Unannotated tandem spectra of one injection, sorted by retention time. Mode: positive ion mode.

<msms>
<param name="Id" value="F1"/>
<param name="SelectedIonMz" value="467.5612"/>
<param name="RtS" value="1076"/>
<peak_mz>327.1695 328.1758 336.1996 337.1106 337.2700 338.2098 339.1595 397.1712 444.7094 445.1988 445.8349 457.2416 462.9903 463.4275 464.3401 464.8013 465.5498 465.9570</peak_mz>
<intensity>53 45 79 83 62 42 38 41 52 56 63 43 42 36 57 100 94 42</intensity>
</msms>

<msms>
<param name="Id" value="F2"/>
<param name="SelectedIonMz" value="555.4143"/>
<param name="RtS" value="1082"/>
<peak_mz>261.0976 354.6779 371.1472 412.1186 455.0884 459.2406 467.2186 493.1934 511.1694 511.3362 512.1869 512.9984 531.8075 536.3033 536.6578 537.1243 544.2718 550.9291</peak_mz>
<intensity>31 43 34 34 42 35 42 38 100 48 35 31 34 62 34 35 34 39</intensity>
</msms>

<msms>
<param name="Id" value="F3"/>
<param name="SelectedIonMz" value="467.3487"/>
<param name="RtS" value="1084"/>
<peak_mz>283.1052 366.9920 444.2397 445.8541 446.3562 447.2841 447.8726 449.2267 461.6521 462.0981 462.4529 462.7455 462.9908 463.2124 463.7607 464.1407 464.5194 465.0490</peak_mz>
<intensity>59 52 50 44 49 57 37 52 36 67 78 53 65 45 53 40 88 100</intensity>
</msms>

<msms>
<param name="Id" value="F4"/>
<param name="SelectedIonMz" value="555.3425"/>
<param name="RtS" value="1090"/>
<peak_mz>222.0821 235.0728 322.1155 352.0541 442.1484 445.3030 488.2009 512.1445 527.2759 532.9265 536.5825 537.0605 537.4940 538.1211 538.4718 539.2840 553.0189 553.6814</peak_mz>
<intensity>48 55 48 45 46 51 53 51 77 100 82 73 92 66 75 46 43 66</intensity>
</msms>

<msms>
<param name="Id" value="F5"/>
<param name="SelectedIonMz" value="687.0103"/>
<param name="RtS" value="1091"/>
<peak_mz>355.0526 356.0201 428.9958 430.0272 431.0315 432.0145 589.4291 598.3563 601.6615 640.3541 650.6011 667.4318 667.6660 668.5487 668.7820 669.5381 669.7159 670.1843</peak_mz>
<intensity>17 26 55 83 60 8 11 10 14 19 15 19 15 100 20 54 16 11</intensity>
</msms>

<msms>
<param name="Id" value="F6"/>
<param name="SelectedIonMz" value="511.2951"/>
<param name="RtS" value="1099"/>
<peak_mz>302.0650 302.9945 327.1405 413.1410 447.1305 467.2144 476.2654 484.2195 487.2758 488.9529 490.9642 491.6856 492.5576 493.2321 496.5879 504.3376 505.5549 506.4927</peak_mz>
<intensity>94 27 35 50 28 100 30 25 27 49 37 26 28 91 29 33 38 42</intensity>
</msms>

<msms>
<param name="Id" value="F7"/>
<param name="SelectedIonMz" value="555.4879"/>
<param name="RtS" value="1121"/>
<peak_mz>362.8608 422.7122 434.1468 491.2979 492.6656 493.2659 508.7272 509.2190 511.1634 512.2443 516.5531 521.2413 532.2729 533.9713 535.0626 537.4831 538.0991 545.1620</peak_mz>
<intensity>38 34 41 24 50 32 33 26 100 39 26 30 27 27 22 22 23 27</intensity>
</msms>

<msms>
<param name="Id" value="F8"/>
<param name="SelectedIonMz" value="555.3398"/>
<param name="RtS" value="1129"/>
<peak_mz>449.2538 455.2305 463.9507 493.1254 493.6000 495.2661 495.9709 508.7784 509.7555 511.2377 512.1831 515.0231 519.2094 530.7117 531.6432 533.9664 535.3969 551.3564</peak_mz>
<intensity>32 36 34 28 32 43 42 30 42 100 45 25 32 49 44 40 30 28</intensity>
</msms>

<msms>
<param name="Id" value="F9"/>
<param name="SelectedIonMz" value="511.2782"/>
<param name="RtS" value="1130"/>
<peak_mz>413.1542 436.1294 445.8351 467.1750 468.1879 473.2733 489.0633 490.7375 491.4449 492.2708 493.0944 493.8467 496.0855 501.3244 502.8784 503.2650 505.7340 509.3340</peak_mz>
<intensity>26 41 31 100 28 32 49 47 47 54 28 41 26 32 27 28 26 27</intensity>
</msms>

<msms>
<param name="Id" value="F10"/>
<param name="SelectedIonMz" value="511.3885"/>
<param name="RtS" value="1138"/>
<peak_mz>437.2691 440.9350 449.2904 450.3014 464.8546 467.1531 477.1512 480.3659 483.7942 488.1701 491.0411 491.4572 492.1640 493.5320 494.6655 495.5583 500.2115 505.7688</peak_mz>
<intensity>40 37 43 47 54 100 60 44 44 44 39 74 74 45 49 41 47 63</intensity>
</msms>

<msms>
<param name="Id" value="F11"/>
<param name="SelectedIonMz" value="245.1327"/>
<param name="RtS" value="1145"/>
<peak_mz>119.0482 120.0377 149.0528 156.9591 173.0017 183.8147 185.0533 186.1488 197.2094 197.8033 199.8637 201.2387 202.9841 215.9589 216.9709 221.8656 227.0839 238.9099</peak_mz>
<intensity>23 100 8 6 8 8 12 21 18 11 8 16 6 8 72 14 10 18</intensity>
</msms>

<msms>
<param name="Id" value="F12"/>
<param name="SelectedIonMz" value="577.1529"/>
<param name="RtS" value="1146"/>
<peak_mz>215.1651 248.2406 265.1471 319.3653 327.1049 339.1232 340.1155 355.1788 383.1502 489.2168 501.3350 503.3972 531.9713 536.9537 540.5876 552.5539 566.6782 568.4595</peak_mz>
<intensity>100 38 81 53 62 96 53 38 35 52 53 34 42 34 54 39 69 35</intensity>
</msms>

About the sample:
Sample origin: Fungi
Mass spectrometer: amaZon X
Preparation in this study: Crude extracts of fungal strains in pure culture analysed by UPLC-ESI-MS/MS on an amaZon X ion trap.
Material: crude extract of pure fungal culture
Method: UPLC-ESI-MS/MS, amaZon X
Setting: root endosphere isolate
Title: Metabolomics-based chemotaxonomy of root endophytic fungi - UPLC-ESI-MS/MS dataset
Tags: Endophytes, Fungi
